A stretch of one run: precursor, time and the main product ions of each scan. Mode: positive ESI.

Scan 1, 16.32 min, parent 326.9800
Dominant (over 60%) | 310.9634,311.9601

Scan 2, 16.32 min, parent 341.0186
Dominant (over 60%) | 341.0188
Minor (5 to 25%) | 324.9879
Trace (up to 5%) | 326.9668

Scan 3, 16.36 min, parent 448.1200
Dominant (over 60%) | 344.0164
Major (25 to 60%) | 343.0157,362.0269
Minor (5 to 25%) | 149.0244,149.0451,151.0434,324.9656,341.0045,342.0196,360.0314,361.0269,388.0887,398.1154,432.0858

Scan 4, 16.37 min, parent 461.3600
Dominant (over 60%) | 289.1980,303.1248,445.1497
Major (25 to 60%) | 141.1788,155.1075,307.2251
Minor (5 to 25%) | 321.1793
Trace (up to 5%) | 149.1416,293.2154,401.0680,405.0136,429.4280,430.8283,447.9492

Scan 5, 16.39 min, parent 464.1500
Dominant (over 60%) | 343.0159
Major (25 to 60%) | 361.0260
Minor (5 to 25%) | 149.0456,151.0410,193.7898,234.1778,303.0668,322.7460,340.9991,341.0179,359.0274,360.0230,363.7397,431.0872

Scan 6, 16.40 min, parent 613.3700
Dominant (over 60%) | 501.2478
Major (25 to 60%) | 500.2445
Minor (5 to 25%) | 444.1816,445.1848,499.2408,556.3073,557.3101
Trace (up to 5%) | 443.1799,613.3730

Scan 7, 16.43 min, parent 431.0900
Dominant (over 60%) | 343.0164
Major (25 to 60%) | 149.0452,361.0270
Minor (5 to 25%) | 147.0660,151.0418,326.9859,341.0183,342.0195,359.0296,360.0294,431.0875
Trace (up to 5%) | 150.0439,225.0431,227.0383

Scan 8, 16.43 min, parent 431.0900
Dominant (over 60%) | 343.0173
Minor (5 to 25%) | 341.0071,342.0020,360.9601
Trace (up to 5%) | 343.9232,359.0444,360.0374

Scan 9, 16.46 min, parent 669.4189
Dominant (over 60%) | 611.3785
Minor (5 to 25%) | 495.6685,578.2657,581.3430,584.4199,609.1698,612.3065,613.4245,646.7870,652.3709
Trace (up to 5%) | 193.1437,595.3417,633.7062,651.1424

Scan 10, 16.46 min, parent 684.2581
Dominant (over 60%) | 355.0707
Minor (5 to 25%) | 149.0453,221.0849,223.0640,266.9996,281.0519,285.0105,299.0620,341.0170,359.0303
Trace (up to 5%) | 225.0439,371.1022,400.9870,429.0895

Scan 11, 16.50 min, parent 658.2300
Dominant (over 60%) | 237.0800
Major (25 to 60%) | 238.0806,239.0766
Minor (5 to 25%) | 163.0609,311.0989
Trace (up to 5%) | 165.0574,181.0712,223.0649,281.0518,312.0991,313.0961

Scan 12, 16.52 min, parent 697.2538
Dominant (over 60%) | 679.4987
Major (25 to 60%) | 609.2505,637.3671,638.4675,639.5214,680.3924
Minor (5 to 25%) | 311.8404,378.7834,385.0568,439.8313,475.2474,534.7562,652.4752,678.7549

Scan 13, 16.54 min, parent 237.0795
Dominant (over 60%) | 237.0810
Minor (5 to 25%) | 219.2247
Trace (up to 5%) | 104.9979,113.1269,123.1138,137.0099,153.1263,163.0319,167.0646,172.1740,179.0915,193.0724,195.0532,209.2677

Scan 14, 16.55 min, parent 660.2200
Dominant (over 60%) | 237.0799,239.0764
Major (25 to 60%) | 238.0805
Minor (5 to 25%) | 163.0609,240.0773,241.0729,313.0955
Trace (up to 5%) | 165.0573,181.0715,311.0984,312.0996,314.0984,315.0924,357.0697

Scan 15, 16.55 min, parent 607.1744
Dominant (over 60%) | 163.0609
Major (25 to 60%) | 237.0799,281.0519
Minor (5 to 25%) | 149.0452,181.0715,207.0328,221.0848,225.0435,299.0623,311.0987,341.0188
Trace (up to 5%) | 147.0661,359.0294,385.1185

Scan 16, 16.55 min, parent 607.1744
Dominant (over 60%) | 163.0666,237.0557,311.0936,385.0734
Minor (5 to 25%) | 133.0634
Trace (up to 5%) | 149.0326,181.0503,207.0253,222.9992,281.1329,355.1688,429.0869,503.1595,551.2427

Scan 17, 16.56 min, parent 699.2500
Dominant (over 60%) | 640.7299,681.3680
Major (25 to 60%) | 253.2062,311.2675,371.1192,395.2306,518.9449,612.5214,614.1259,641.4536,669.3114
Minor (5 to 25%) | 425.2979,453.4476,536.0697

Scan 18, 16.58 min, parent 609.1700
Dominant (over 60%) | 163.0609
Major (25 to 60%) | 237.0800
Minor (5 to 25%) | 149.0451,164.0601,165.0574,181.0715,225.0432,238.0805,239.0767,281.0519,283.0490,299.0631,311.0989,313.0962

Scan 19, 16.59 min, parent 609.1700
Dominant (over 60%) | 163.0222,237.0840,311.0541,387.1000
Major (25 to 60%) | 238.0487,239.0323,312.1035,313.0729,385.1540,386.1389
Minor (5 to 25%) | 132.9831,149.0869,164.0843,165.0956

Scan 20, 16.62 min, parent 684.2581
Dominant (over 60%) | 355.0706
Minor (5 to 25%) | 221.0843,223.0644,225.0414,237.0796,267.0005,281.0522,285.0103,299.0618,341.0189,359.0303,400.9860,415.0403,595.9345

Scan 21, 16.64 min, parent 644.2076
Dominant (over 60%) | 237.0950
Minor (5 to 25%) | 311.0874,371.0680,385.1031
Trace (up to 5%) | 207.0549,223.0658,299.0327,355.0551,373.0744,445.1111,459.0774,612.1478

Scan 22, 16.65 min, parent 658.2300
Dominant (over 60%) | 237.0800
Major (25 to 60%) | 238.0806,239.0765
Minor (5 to 25%) | 163.0610,311.0992
Trace (up to 5%) | 165.0570,181.0706,223.0655,312.1006,313.0962

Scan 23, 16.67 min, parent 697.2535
Dominant (over 60%) | 609.0630,637.3768
Major (25 to 60%) | 475.0703,638.7936,679.5322
Minor (5 to 25%) | 476.1848,535.0480,603.1156,606.5772,610.1039,613.0523,639.5780,661.2490,667.6971

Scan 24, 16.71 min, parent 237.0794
Dominant (over 60%) | 219.1688
Minor (5 to 25%) | 72.9109,123.1301,171.2011,179.2056,195.2299
Trace (up to 5%) | 137.0484,151.1833,155.0353,159.0201,166.1425,205.1095,207.0626,220.2144

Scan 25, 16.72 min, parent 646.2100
Dominant (over 60%) | 237.0800
Major (25 to 60%) | 238.0804,239.0764
Trace (up to 5%) | 281.0508,283.0506,301.0590,311.0981,312.0985,313.0957,326.0652

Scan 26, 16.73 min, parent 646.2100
Dominant (over 60%) | 237.0580
Major (25 to 60%) | 238.0532,239.0769
Minor (5 to 25%) | 311.1026,312.0816,313.1544,371.1829,373.0695,629.5454
Trace (up to 5%) | 206.9521,326.1339,372.2198,387.1718,628.6060

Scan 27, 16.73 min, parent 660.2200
Dominant (over 60%) | 237.0800,239.0765
Major (25 to 60%) | 238.0804
Minor (5 to 25%) | 191.0278,240.0770,241.0735,313.0961,324.0713
Trace (up to 5%) | 163.0594,194.2372,315.0971,325.0759,479.6519,588.2062

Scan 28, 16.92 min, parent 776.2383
Dominant (over 60%) | 727.1013
Major (25 to 60%) | 503.0339
Minor (5 to 25%) | 280.9747,355.1441,371.1293,429.0358,445.1597,488.9772,519.1672,711.1954,725.0854,741.1391
Trace (up to 5%) | 357.1379,759.6912

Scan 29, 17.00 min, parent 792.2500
Dominant (over 60%) | 184.0736
Minor (5 to 25%) | 117.9568,128.8625,237.0802,266.9995,281.0529,297.1327,355.0720,355.6561,356.0696,357.0687,369.4229,452.9294,550.5124

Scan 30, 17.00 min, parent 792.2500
Dominant (over 60%) | 743.1202
Major (25 to 60%) | 505.1165,757.1708
Minor (5 to 25%) | 281.0402,371.0981,373.1184,429.0786,430.1104,431.0930,447.1292,503.0911,504.1685,521.1941,741.7261

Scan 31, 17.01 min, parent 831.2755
Dominant (over 60%) | 184.0736
Minor (5 to 25%) | 185.0772,324.7143,528.4742,652.4660
Trace (up to 5%) | 99.1303,102.1210,109.9983,119.1132,184.9090,276.1218,364.9354,528.2701

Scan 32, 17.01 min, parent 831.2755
Dominant (over 60%) | 711.5730
Major (25 to 60%) | 184.0513,771.6516
Minor (5 to 25%) | 476.3685,502.4012,648.5082,668.9430,742.9861,757.5952,770.5339,789.2700,795.5691,812.8563,813.7189

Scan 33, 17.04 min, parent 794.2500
Dominant (over 60%) | 745.2186
Major (25 to 60%) | 744.5024,759.1447
Minor (5 to 25%) | 281.1411,357.1331,373.0859,431.0696,432.0687,433.1745,447.1741,505.1078,506.1017,507.0579,521.1634

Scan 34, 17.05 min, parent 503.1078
Dominant (over 60%) | 149.0452,281.0518
Major (25 to 60%) | 147.0659,299.0623,326.9666,344.9768,415.0377
Minor (5 to 25%) | 167.0557,221.0848,239.0958,341.0184,359.0296
Trace (up to 5%) | 225.0436,399.0075

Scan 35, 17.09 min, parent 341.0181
Dominant (over 60%) | 324.9481
Major (25 to 60%) | 325.9945
Minor (5 to 25%) | 323.2158,327.0857
Trace (up to 5%) | 73.0551,121.0655,137.1422,205.2101,209.1067,253.2373,267.2858,281.2595,285.3232,299.0571

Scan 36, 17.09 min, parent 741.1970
Dominant (over 60%) | 503.2378
Major (25 to 60%) | 281.1084,429.0328
Minor (5 to 25%) | 355.1343,415.0880,460.9930,475.1279,502.4860,549.0806,637.1667,653.0327,681.3622,682.6331,723.5458

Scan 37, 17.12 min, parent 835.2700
Dominant (over 60%) | 649.5157,775.6980
Major (25 to 60%) | 343.1573,458.2562,543.2602,616.7514,620.7800,650.5854,715.3585,747.8650,799.5510,818.4075
Minor (5 to 25%) | 422.9024,432.0916

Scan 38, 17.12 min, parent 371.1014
Dominant (over 60%) | 266.9994,285.0102
Major (25 to 60%) | 355.0704
Minor (5 to 25%) | 149.0454,281.0515,299.0619
Trace (up to 5%) | 118.0730,167.0560,176.8666,223.0638,237.1955,268.9783,339.0370,367.8598

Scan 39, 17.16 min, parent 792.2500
Dominant (over 60%) | 743.2463
Major (25 to 60%) | 505.1175,742.6264,757.2198
Minor (5 to 25%) | 357.1792,371.1002,373.1448,429.2273,431.0633,445.1124,447.2318,503.2078,504.1721,521.1603

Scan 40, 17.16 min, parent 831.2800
Dominant (over 60%) | 771.5928
Major (25 to 60%) | 646.6695
Minor (5 to 25%) | 222.1162,269.0960,279.1065,647.5218,648.8701,711.6281,718.0959,719.4843,768.6161,772.5760,787.6393,788.6624

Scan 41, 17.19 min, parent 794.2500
Dominant (over 60%) | 745.1168
Minor (5 to 25%) | 283.0200,357.0671,373.1258,431.1216,433.0724,505.1436,506.2165,507.0740,521.2252,759.1962
Trace (up to 5%) | 430.2269,432.1525,523.1370

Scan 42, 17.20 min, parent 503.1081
Dominant (over 60%) | 149.0452,281.0518,299.0624
Major (25 to 60%) | 147.0660,326.9663,344.9769,415.0378
Minor (5 to 25%) | 167.0557,221.0850,239.0947,341.0192,359.0290
Trace (up to 5%) | 173.1389,477.7883

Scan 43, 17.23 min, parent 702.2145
Dominant (over 60%) | 595.1264
Major (25 to 60%) | 667.2744
Minor (5 to 25%) | 184.0605,503.3935,563.2239,579.2114,594.0157,651.1531,666.2153,683.6388,684.8189,685.5164
Trace (up to 5%) | 602.2165,617.2979

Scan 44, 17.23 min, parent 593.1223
Dominant (over 60%) | 400.9853
Major (25 to 60%) | 149.0452,418.9961
Minor (5 to 25%) | 147.0660,163.0609,221.0848,237.0799,281.0517,297.0464,344.9771,371.0653,416.9807,489.0571
Trace (up to 5%) | 326.9665

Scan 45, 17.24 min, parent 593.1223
Dominant (over 60%) | 489.0474
Major (25 to 60%) | 401.0016
Minor (5 to 25%) | 490.0029,505.0344
Trace (up to 5%) | 163.0637,371.0447,401.9897,415.1106,418.9055,431.0380,575.4388

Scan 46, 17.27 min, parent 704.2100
Dominant (over 60%) | 597.0942
Major (25 to 60%) | 184.1512,669.2843,687.6523
Minor (5 to 25%) | 305.1859,504.5076,565.3130,581.1589,584.1741,596.0337,597.6983,647.1223,652.9775,686.5573

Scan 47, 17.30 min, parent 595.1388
Dominant (over 60%) | 490.0702,491.0664
Major (25 to 60%) | 403.0397,563.1060
Minor (5 to 25%) | 401.0331,402.0273,475.0012,489.0428,492.0049,506.2234,507.1560,535.3506,537.3583,579.1055

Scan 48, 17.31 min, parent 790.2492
Dominant (over 60%) | 503.0096,741.1110
Major (25 to 60%) | 429.0417
Minor (5 to 25%) | 280.9588,354.9833,371.0169,445.0366,519.0765,725.1606,740.1663,754.6599,755.2849,758.6772
Trace (up to 5%) | 773.5004

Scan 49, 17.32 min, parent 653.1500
Dominant (over 60%) | 491.0957,565.0964
Major (25 to 60%) | 221.0700,431.0715,490.1866
Minor (5 to 25%) | 222.0981,223.0988,355.1495,357.1033,429.0955,430.1612,489.1167,563.1042,564.1251

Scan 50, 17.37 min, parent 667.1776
Dominant (over 60%) | 609.5231,649.1807,659.0774
Major (25 to 60%) | 542.5881,543.5134,607.2969,624.8006,637.1191,650.5607,651.2040
Minor (5 to 25%) | 489.0235,608.6523,632.5341,652.5807

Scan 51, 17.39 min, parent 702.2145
Dominant (over 60%) | 595.1360
Major (25 to 60%) | 667.1595,685.4720
Minor (5 to 25%) | 184.1731,266.1594,403.4205,503.3963,579.0836,595.9882,613.3735,627.5141,651.3117,680.4317,684.7124

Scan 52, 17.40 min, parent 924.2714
Dominant (over 60%) | 355.0706
Major (25 to 60%) | 281.0519,285.0104,341.0186,359.0294
Minor (5 to 25%) | 149.0452,207.0326,221.0850,223.0642,225.0436,266.9996,299.0623,429.0895
Trace (up to 5%) | 371.1025

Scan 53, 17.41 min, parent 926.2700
Dominant (over 60%) | 355.0705
Major (25 to 60%) | 281.0516,285.0106,341.0187,343.0170,356.0714,357.0685,359.0298
Minor (5 to 25%) | 149.0449,223.0645,266.9996,299.0624,342.0180,361.0273

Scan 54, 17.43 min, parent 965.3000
Dominant (over 60%) | 880.6345,947.4826
Major (25 to 60%) | 740.6663,741.5533,804.6505,825.5508,907.1063,926.7942,946.6220,948.7057
Minor (5 to 25%) | 805.4950,879.6790,883.5226,905.6002

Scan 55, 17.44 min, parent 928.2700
Dominant (over 60%) | 355.0700,356.0699,357.0677
Major (25 to 60%) | 149.0457,281.0518,287.0076,341.0172,342.0210,343.0176,358.0710,361.0259
Minor (5 to 25%) | 223.0640,268.0005,359.0596

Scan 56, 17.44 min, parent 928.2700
Dominant (over 60%) | 893.2197
Major (25 to 60%) | 431.0858
Minor (5 to 25%) | 355.0903,356.0560,357.0894,371.1672,373.1988,429.1101,430.1252,432.1103,433.1328,447.2463,891.3458,892.1899

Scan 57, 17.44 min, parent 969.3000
Dominant (over 60%) | 740.6529,741.6685,742.7044,894.3142
Major (25 to 60%) | 804.6797,825.6562,856.6803,883.3792,909.6790,912.0111,936.6848,937.7768
Minor (5 to 25%) | 826.4932,855.0214

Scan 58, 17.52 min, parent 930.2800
Dominant (over 60%) | 895.2845
Minor (5 to 25%) | 357.1835,431.0945,432.1674,433.1082,894.4186

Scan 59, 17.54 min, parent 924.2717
Dominant (over 60%) | 355.0704
Major (25 to 60%) | 281.0522,285.0102,341.0182,359.0293
Minor (5 to 25%) | 147.0649,149.0451,221.0850,223.0643,225.0432,267.0004,299.0611,415.0385,429.0875

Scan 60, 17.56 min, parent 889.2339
Dominant (over 60%) | 804.6016
Minor (5 to 25%) | 829.6755,830.6313,871.2709
Trace (up to 5%) | 429.1917,527.0344,563.3834,629.5980,740.5517,801.6471,806.8478,821.2235,828.6895,831.2515

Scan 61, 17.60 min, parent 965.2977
Dominant (over 60%) | 930.5241,947.8741
Major (25 to 60%) | 662.3992,866.1815,879.5762,880.6235,883.6409,909.5521,929.5908,946.8923,949.0640
Minor (5 to 25%) | 653.4895,869.7603,877.0283

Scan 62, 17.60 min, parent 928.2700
Dominant (over 60%) | 893.2133
Minor (5 to 25%) | 355.0785,356.0285,357.1554,358.1063,359.0610,373.2158,429.1206,430.0736,431.1682,432.1202,433.0613,447.2074,892.0241

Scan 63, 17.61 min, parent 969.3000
Dominant (over 60%) | 430.0267,803.7020,876.3210,911.5471,925.5991,951.0373,960.3791
Major (25 to 60%) | 650.5318,705.6151,708.2189,760.6952,804.8520,806.4800,931.8892

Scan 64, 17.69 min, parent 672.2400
Dominant (over 60%) | 237.0800
Major (25 to 60%) | 238.0806,239.0766
Minor (5 to 25%) | 163.0609,223.0644,251.0957,253.0929,311.0986
Trace (up to 5%) | 225.0574,252.0965,281.0509,313.0967,355.0715,357.0685

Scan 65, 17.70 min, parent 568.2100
Dominant (over 60%) | 237.0269,239.0631
Major (25 to 60%) | 238.0588
Minor (5 to 25%) | 311.1017,313.1466,373.1331,387.0985,447.0729,551.2495
Trace (up to 5%) | 312.1302,371.2382,385.1540,461.2601,550.3196

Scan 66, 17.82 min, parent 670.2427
Dominant (over 60%) | 607.1461
Minor (5 to 25%) | 237.0568,355.0494,593.1812,621.1735
Trace (up to 5%) | 207.0784,251.1047,311.1713,371.0940,385.1438,445.1757,653.4692

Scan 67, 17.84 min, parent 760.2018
Dominant (over 60%) | 355.0706
Major (25 to 60%) | 223.0642,281.0519,299.0623
Minor (5 to 25%) | 207.0328,225.0434,266.9996,285.0104,341.0186,359.0295,371.1022,429.0897
Trace (up to 5%) | 149.0452,297.0831

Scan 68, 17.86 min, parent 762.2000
Dominant (over 60%) | 223.0642,355.0706,357.0687
Major (25 to 60%) | 281.0518,283.0490,285.0103,299.0618,356.0713
Minor (5 to 25%) | 224.0645,225.0476,266.9995,282.0523,301.0596,341.0181

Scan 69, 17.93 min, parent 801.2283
Dominant (over 60%) | 741.4949,742.4605
Major (25 to 60%) | 713.2380,716.2571,738.4187,740.8748,743.4162,783.4204
Minor (5 to 25%) | 184.0995,617.5880,695.5405,715.5836,727.4449,737.5391

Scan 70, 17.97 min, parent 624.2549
Dominant (over 60%) | 237.0799
Minor (5 to 25%) | 223.0643,311.0987
Trace (up to 5%) | 163.0607,225.0434,281.0519,299.0619,355.0707

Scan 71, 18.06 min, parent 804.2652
Dominant (over 60%) | 478.3303,523.4734,744.4860
Major (25 to 60%) | 146.9820,184.0736,444.2195,450.2990,520.5112,548.2673,576.2984,621.4871,682.4488,685.4097,745.4490

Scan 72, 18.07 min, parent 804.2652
Dominant (over 60%) | 741.0044
Major (25 to 60%) | 429.0757,503.0308,744.4849,745.4535
Minor (5 to 25%) | 281.0257,355.1010,371.0643,445.0574,450.3719,478.4207,519.0860,548.3287,576.2551

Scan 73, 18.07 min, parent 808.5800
Dominant (over 60%) | 184.0248
Minor (5 to 25%) | 185.0088,186.0327

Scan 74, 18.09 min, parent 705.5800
Dominant (over 60%) | 184.0736
Major (25 to 60%) | 185.0771
Minor (5 to 25%) | 186.0779
Trace (up to 5%) | 124.9997

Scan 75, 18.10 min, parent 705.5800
Dominant (over 60%) | 184.0687
Major (25 to 60%) | 185.0481
Minor (5 to 25%) | 186.0334,687.6476
Trace (up to 5%) | 686.7241

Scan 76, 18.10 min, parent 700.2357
Dominant (over 60%) | 355.0704
Major (25 to 60%) | 281.0517,285.0102,341.0184
Minor (5 to 25%) | 149.0451,223.0641,225.0433,266.9994,299.0620,359.0294,371.1019,429.0897
Trace (up to 5%) | 207.0328,297.0834

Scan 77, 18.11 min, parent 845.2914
Dominant (over 60%) | 264.2691
Major (25 to 60%) | 542.4911,666.4847
Minor (5 to 25%) | 162.9558,252.2692,265.2733,282.2799,367.1933,520.5106,725.5605,785.4565,786.4563
Trace (up to 5%) | 135.8748,447.7190

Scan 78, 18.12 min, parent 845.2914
Dominant (over 60%) | 785.4388,786.4592
Major (25 to 60%) | 725.5164
Minor (5 to 25%) | 264.2585,502.5127,503.5333,520.4484,521.5598
Trace (up to 5%) | 265.3170,661.4979,662.5451,682.5037,726.4395,756.9526

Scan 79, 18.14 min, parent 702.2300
Dominant (over 60%) | 355.0706,357.0685
Major (25 to 60%) | 223.0644,281.0514,356.0710
Minor (5 to 25%) | 283.0491,285.0109,299.0610,341.0182,342.0194,343.0162,359.0294,361.0268,431.0872

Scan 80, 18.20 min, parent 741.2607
Dominant (over 60%) | 162.9561
Major (25 to 60%) | 682.4584
Minor (5 to 25%) | 184.0736,444.2176,558.4662
Trace (up to 5%) | 131.9865,184.9276,186.1187,249.1026,302.8459,452.2344,460.5343,502.4928,520.5065

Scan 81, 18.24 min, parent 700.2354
Dominant (over 60%) | 355.0706
Major (25 to 60%) | 281.0516,285.0105,341.0186
Minor (5 to 25%) | 149.0454,223.0641,225.0432,237.0798,266.9995,299.0624,359.0295,429.0905
Trace (up to 5%) | 297.0828,371.1013

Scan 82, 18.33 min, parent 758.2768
Dominant (over 60%) | 341.0185,355.0705
Major (25 to 60%) | 184.0737,281.0517,359.0293
Minor (5 to 25%) | 146.9821,149.0451,221.0848,223.0641,225.0433,266.9994,285.0104,299.0622,429.0896

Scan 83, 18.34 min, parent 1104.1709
Dominant (over 60%) | 1070.1782
Major (25 to 60%) | 754.6420,755.6971,756.7244,1053.9868
Minor (5 to 25%) | 697.6768,738.9802,757.5987,770.6224,966.2073,982.1860,997.1221,998.3407,1045.5857

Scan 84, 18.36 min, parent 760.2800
Dominant (over 60%) | 184.0737
Major (25 to 60%) | 341.0181,355.0703,356.0714,357.0686
Minor (5 to 25%) | 149.0450,185.0775,223.0638,281.0517,342.0187,343.0162,359.0301,361.0269,431.0873

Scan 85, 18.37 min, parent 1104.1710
Dominant (over 60%) | 1053.0040,1069.1085
Major (25 to 60%) | 754.5696,755.5226,964.9535
Minor (5 to 25%) | 695.5728,696.4763,756.4198,980.9844,997.0734,1039.0701,1044.6564,1068.4850,1072.8585

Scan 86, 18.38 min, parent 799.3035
Dominant (over 60%) | 717.5725,739.0727,739.7380,781.6213
Major (25 to 60%) | 547.4670,701.4859,740.5773,741.5404,743.6424,782.6549
Minor (5 to 25%) | 517.0014,667.3772,669.5644,696.2549

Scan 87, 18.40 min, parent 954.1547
Dominant (over 60%) | 149.0452,728.9243
Major (25 to 60%) | 221.0848,400.9855,460.9522,534.9717,594.9382,654.9047
Minor (5 to 25%) | 147.0660,281.0515,341.0184,344.9770,668.9565,742.9767

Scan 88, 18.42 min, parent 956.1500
Dominant (over 60%) | 907.1729
Major (25 to 60%) | 923.0389
Minor (5 to 25%) | 819.0566,833.1185,906.4922,921.1320,939.1593
Trace (up to 5%) | 685.1282,745.0858,818.0684,832.1856,849.1246,925.0063,938.4940

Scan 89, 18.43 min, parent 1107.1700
Dominant (over 60%) | 1072.1383
Major (25 to 60%) | 968.1640,1056.2075
Minor (5 to 25%) | 418.0842,742.4482,834.3179,1000.0731,1042.1412
Trace (up to 5%) | 748.7133,753.0414,757.9235,781.5266,984.1364,1090.2051

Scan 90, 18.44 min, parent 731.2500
Dominant (over 60%) | 184.0737
Major (25 to 60%) | 237.0800
Minor (5 to 25%) | 185.0773,238.0804
Trace (up to 5%) | 125.0001,163.0607,311.0984

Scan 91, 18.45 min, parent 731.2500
Dominant (over 60%) | 682.1596
Minor (5 to 25%) | 184.0605,237.0800,681.3611
Trace (up to 5%) | 185.0322,238.0309,311.0888,712.5219

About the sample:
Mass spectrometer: LTQ Velos ETD
Method: lipidomics LC-MS/MS positive mode
Run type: pooled QC
Study: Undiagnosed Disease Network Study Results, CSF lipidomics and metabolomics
